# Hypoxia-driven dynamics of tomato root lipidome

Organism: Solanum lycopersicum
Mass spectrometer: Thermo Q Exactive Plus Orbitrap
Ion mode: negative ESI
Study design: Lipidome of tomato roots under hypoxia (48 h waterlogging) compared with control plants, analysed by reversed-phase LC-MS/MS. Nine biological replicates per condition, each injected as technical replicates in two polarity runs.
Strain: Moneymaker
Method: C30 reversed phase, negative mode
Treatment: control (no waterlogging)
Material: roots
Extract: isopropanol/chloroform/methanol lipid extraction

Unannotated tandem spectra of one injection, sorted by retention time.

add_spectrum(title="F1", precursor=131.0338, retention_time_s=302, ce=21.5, peakList={71.0717: 153, 71.0757: 185, 85.0644: 118, 87.0436: 234, 98.9377: 81, 99.9244: 669, 104.9118: 53, 113.9248: 999, 131.0337: 69})

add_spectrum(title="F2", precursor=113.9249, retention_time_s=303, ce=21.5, peakList={68.9942: 223, 69.9976: 161, 71.0708: 22, 71.0755: 30, 71.0788: 18, 95.8767: 13, 97.9297: 93, 113.9248: 999})

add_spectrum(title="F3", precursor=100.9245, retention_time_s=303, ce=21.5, peakList={99.9243: 473, 100.8944: 5, 100.9026: 12, 100.9245: 584, 100.9321: 999, 100.9660: 6})

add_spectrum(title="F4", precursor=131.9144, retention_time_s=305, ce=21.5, peakList={99.9244: 184, 100.9322: 69, 115.9193: 999})

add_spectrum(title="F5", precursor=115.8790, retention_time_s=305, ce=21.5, peakList={71.0754: 63, 99.9243: 999, 115.8803: 60})

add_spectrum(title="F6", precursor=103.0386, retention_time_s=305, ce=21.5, peakList={56.0196: 102, 56.0223: 83, 57.0330: 267, 71.0680: 102, 71.0732: 296, 71.0767: 197, 87.0590: 91, 100.9244: 999, 103.0386: 182})

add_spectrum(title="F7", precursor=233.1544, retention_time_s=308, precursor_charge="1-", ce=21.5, peakList={71.0728: 65, 71.0764: 63, 71.0796: 25, 233.1544: 999})

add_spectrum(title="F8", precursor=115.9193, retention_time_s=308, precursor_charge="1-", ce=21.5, peakList={99.9243: 99, 115.9193: 999})

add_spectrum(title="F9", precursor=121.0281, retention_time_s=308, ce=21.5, peakList={71.0698: 70, 71.0745: 95, 71.0778: 52, 94.0282: 36, 121.0281: 999})

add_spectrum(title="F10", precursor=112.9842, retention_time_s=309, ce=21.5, peakList={68.9942: 999, 112.9841: 103})

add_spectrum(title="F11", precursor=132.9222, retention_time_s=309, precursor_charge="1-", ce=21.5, peakList={100.9320: 77, 115.9193: 999, 116.9196: 44, 132.9221: 220})

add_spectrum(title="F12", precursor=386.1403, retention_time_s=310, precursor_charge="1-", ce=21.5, peakList={99.9245: 642, 115.9191: 378, 144.9221: 602, 176.9732: 246, 290.8898: 290, 341.1430: 999})
